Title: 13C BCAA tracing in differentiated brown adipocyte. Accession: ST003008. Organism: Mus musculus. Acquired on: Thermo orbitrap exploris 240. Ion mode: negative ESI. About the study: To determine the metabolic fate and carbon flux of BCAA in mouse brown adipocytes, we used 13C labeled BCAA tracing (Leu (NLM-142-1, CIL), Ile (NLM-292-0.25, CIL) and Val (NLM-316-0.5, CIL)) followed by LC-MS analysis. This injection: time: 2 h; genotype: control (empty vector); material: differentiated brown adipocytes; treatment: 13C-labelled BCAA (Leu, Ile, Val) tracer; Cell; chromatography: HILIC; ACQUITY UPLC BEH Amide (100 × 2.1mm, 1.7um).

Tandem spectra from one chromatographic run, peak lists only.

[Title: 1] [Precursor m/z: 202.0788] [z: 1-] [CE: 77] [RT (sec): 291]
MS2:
[59.014,100]
[61.988,21]
[61.990,3]
[112.918,3]
[134.047,4]
[137.941,4]
[159.034,4]
//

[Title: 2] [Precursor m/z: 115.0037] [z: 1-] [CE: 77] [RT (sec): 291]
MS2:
[41.003,15]
[43.019,9]
[44.998,10]
[71.014,100]
[87.009,4]
[115.004,39]
//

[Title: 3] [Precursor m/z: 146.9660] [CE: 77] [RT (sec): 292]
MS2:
[45.993,3]
[61.988,100]
//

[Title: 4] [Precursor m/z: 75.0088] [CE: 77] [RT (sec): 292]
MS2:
[51.876,2]
[75.009,100]
//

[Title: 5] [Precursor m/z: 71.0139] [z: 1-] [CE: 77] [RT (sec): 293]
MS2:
[41.003,20]
[41.430,4]
[44.014,4]
[44.998,4]
[46.281,4]
[66.926,4]
[67.892,4]
[71.014,100]
//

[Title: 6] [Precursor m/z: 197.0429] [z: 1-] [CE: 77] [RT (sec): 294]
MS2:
[45.994,3]
[61.988,100]
[76.970,3]
[126.056,3]
[154.947,2]
[178.984,9]
//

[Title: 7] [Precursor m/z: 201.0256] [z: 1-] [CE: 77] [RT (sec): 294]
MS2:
[59.014,100]
[61.988,3]
[157.036,6]
[201.025,11]
//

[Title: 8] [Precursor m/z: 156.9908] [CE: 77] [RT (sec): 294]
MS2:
[56.011,2]
[59.014,100]
[112.923,26]
//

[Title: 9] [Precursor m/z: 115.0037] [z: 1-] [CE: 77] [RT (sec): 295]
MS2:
[41.003,12]
[43.019,9]
[44.998,8]
[71.014,100]
[87.009,5]
[115.004,38]
//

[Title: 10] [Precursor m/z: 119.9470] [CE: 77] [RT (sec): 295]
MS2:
[45.994,4]
[61.988,100]
[79.958,5]
[119.947,7]
//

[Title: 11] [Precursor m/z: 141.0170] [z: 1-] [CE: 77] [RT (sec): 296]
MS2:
[59.014,100]
//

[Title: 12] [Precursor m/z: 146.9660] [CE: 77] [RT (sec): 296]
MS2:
[45.993,3]
[61.988,100]
//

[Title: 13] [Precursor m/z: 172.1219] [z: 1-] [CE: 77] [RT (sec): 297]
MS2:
[61.988,4]
[73.015,44]
[126.094,3]
[154.089,97]
[154.948,4]
[172.122,100]
//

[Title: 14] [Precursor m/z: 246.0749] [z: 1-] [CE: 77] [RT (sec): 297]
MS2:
[59.014,3]
[72.009,9]
[147.045,36]
[164.072,100]
//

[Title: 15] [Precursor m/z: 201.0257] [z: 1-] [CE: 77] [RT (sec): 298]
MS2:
[59.014,100]
[157.036,7]
[201.025,12]
//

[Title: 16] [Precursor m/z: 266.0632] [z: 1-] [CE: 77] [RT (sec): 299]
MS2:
[61.988,100]
[134.048,2]
//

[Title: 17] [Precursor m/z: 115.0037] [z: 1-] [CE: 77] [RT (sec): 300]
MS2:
[41.003,12]
[43.019,7]
[44.998,9]
[59.014,4]
[68.996,2]
[71.014,100]
[71.050,2]
[87.009,6]
[115.004,38]
//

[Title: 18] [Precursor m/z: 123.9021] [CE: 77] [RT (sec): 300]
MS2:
[41.999,1]
[61.988,2]
[66.035,1]
[72.018,1]
[79.957,1]
[82.999,1]
[94.030,1]
[108.003,1]
[123.902,100]
//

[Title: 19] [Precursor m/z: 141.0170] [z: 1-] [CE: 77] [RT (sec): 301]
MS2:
[59.014,100]
//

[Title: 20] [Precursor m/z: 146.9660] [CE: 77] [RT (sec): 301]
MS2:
[45.993,4]
[61.988,100]
//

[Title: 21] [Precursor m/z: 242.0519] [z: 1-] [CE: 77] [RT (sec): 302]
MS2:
[61.988,100]
//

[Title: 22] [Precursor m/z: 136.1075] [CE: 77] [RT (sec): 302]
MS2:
[136.108,100]
//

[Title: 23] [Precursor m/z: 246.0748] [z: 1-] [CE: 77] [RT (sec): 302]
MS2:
[59.014,4]
[72.009,8]
[147.045,33]
[164.072,100]
//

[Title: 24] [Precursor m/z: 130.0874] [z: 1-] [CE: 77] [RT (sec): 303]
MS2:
[86.025,17]
[130.088,100]
//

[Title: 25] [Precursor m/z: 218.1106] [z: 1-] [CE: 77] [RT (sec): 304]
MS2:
[59.014,6]
[88.040,2]
[136.108,100]
//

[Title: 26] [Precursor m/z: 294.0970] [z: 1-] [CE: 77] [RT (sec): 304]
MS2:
[59.014,9]
[135.104,6]
[136.108,100]
[222.159,3]
[250.070,3]
[252.086,4]
[294.097,30]
//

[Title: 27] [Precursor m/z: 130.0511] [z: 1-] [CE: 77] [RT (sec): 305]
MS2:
[86.025,100]
[130.051,10]
//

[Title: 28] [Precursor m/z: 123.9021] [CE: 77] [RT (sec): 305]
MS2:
[41.999,1]
[46.064,1]
[61.988,2]
[82.045,1]
[94.030,1]
[111.948,1]
[123.902,100]
//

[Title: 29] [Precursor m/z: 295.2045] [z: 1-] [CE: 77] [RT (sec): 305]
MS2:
[61.989,4]
[136.108,100]
[295.205,4]
//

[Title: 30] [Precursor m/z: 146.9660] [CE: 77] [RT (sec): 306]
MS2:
[45.993,3]
[61.988,100]
//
